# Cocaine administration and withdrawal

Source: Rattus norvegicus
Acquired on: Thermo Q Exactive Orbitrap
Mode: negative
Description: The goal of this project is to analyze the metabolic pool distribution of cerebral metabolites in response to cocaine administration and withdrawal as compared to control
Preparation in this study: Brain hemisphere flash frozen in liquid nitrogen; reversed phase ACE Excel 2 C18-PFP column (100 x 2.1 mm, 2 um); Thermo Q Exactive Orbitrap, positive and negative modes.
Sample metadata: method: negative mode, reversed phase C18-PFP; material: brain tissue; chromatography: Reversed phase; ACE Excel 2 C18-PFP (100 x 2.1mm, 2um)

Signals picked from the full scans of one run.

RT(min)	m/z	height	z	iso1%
4.34	467.3	6.2e3	-	-
4.35	360.1	5.7e3	-	-
4.36	252.1	1.0e4	-	-
4.36	745.7	9.3e3	-	-
4.36	342.0	8.4e3	-	-
4.36	977.2	6.5e3	1	31
4.37	351.2	1.0e4	1	26
4.37	226.2	1.0e4	-	-
4.37	250.3	5.9e3	-	-
4.38	227.2	8.5e3	-	-
4.38	206.2	1.1e4	-	-
4.39	229.1	1.6e4	1	15
4.40	307.2	3.6e4	1	18
4.40	413.2	1.4e4	-	-
4.40	496.5	7.3e3	1	44
4.41	391.1	8.6e3	-	-
4.41	331.2	1.9e4	1	22
4.42	346.0	2.0e4	1	28
4.42	297.2	1.4e4	1	18
4.42	459.3	8.7e3	-	-
4.44	955.2	1.4e4	1	56
4.44	311.3	1.0e4	-	-
4.45	970.8	1.6e4	1	28
4.45	808.9	1.0e4	-	-
4.45	188.2	5.5e3	-	-
4.45	493.3	2.3e4	1	29
4.45	235.2	2.0e4	-	-
4.45	304.2	1.5e4	1	18
4.45	187.1	7.3e3	-	-
4.45	250.3	5.8e3	-	-
4.45	578.3	5.7e3	-	-
4.46	466.3	1.2e4	-	-
4.46	239.1	6.9e3	-	-
4.46	436.3	5.7e3	-	-
4.48	355.2	2.0e4	-	-
4.48	356.8	7.3e3	-	-
4.49	354.2	7.0e3	-	-
4.49	272.8	6.6e3	-	-
4.49	400.9	5.8e3	-	-
4.50	955.8	1.0e4	-	-
4.50	795.7	7.2e3	1	57
4.51	449.3	6.3e3	1	39
4.51	447.3	5.9e3	-	-
4.52	493.3	2.8e4	1	34
4.52	235.2	2.3e4	-	-
4.52	515.3	2.0e4	1	24
4.52	528.3	1.8e4	1	29
4.52	598.9	9.9e3	1	37
4.52	550.3	9.5e3	-	-
4.52	621.2	5.8e3	-	-
4.53	424.3	1.0e4	-	-
4.53	166.1	1.4e4	-	-
4.54	355.3	1.8e4	-	-
4.54	367.2	9.6e3	-	-
4.54	461.2	5.9e3	-	-
4.55	341.2	2.7e4	1	21
4.55	444.3	2.6e4	1	29
4.55	425.1	1.2e4	-	-
4.55	607.5	8.8e3	1	52
4.55	466.3	7.5e3	-	-
4.55	426.1	5.9e3	-	-
4.55	244.1	5.6e3	-	-
4.56	211.1	1.6e4	-	-
4.56	436.2	9.9e3	1	45
4.56	951.6	9.7e3	-	-
4.56	634.1	5.9e3	1	32
4.56	392.3	1.5e4	1	30
4.56	951.9	1.2e4	-	-
4.56	761.4	1.2e4	-	-
4.56	174.2	8.7e3	1	21
4.56	414.2	8.4e3	-	-
4.56	357.0	7.1e3	-	-
4.56	246.1	6.3e3	-	-
4.57	505.3	9.8e3	1	52
4.58	283.2	1.0e4	-	-
4.58	397.3	8.8e3	-	-
4.58	215.2	8.5e3	-	-
4.59	403.3	1.3e4	1	36
4.59	307.2	1.1e4	-	-
4.60	476.2	6.0e3	-	-
4.61	424.3	9.4e3	-	-
4.61	291.2	6.5e3	-	-
4.62	452.2	2.3e4	1	33
4.62	262.1	1.8e4	-	-
4.62	474.3	1.6e4	-	-
4.62	278.2	8.5e3	-	-
4.62	264.2	8.0e3	-	-
4.63	557.7	1.0e4	-	-
4.63	366.2	8.5e3	-	-
4.63	187.1	7.2e3	-	-
4.63	621.5	3.6e4	1	25
4.63	643.3	7.6e3	-	-
4.63	328.5	7.0e3	-	-
4.63	898.9	6.9e3	-	-
4.63	446.3	6.4e3	-	-
4.64	463.3	9.4e3	-	-
4.64	368.2	5.6e3	-	-
4.65	586.9	3.6e4	1	53
4.65	398.9	2.1e4	-	-
4.65	609.3	1.7e4	1	49
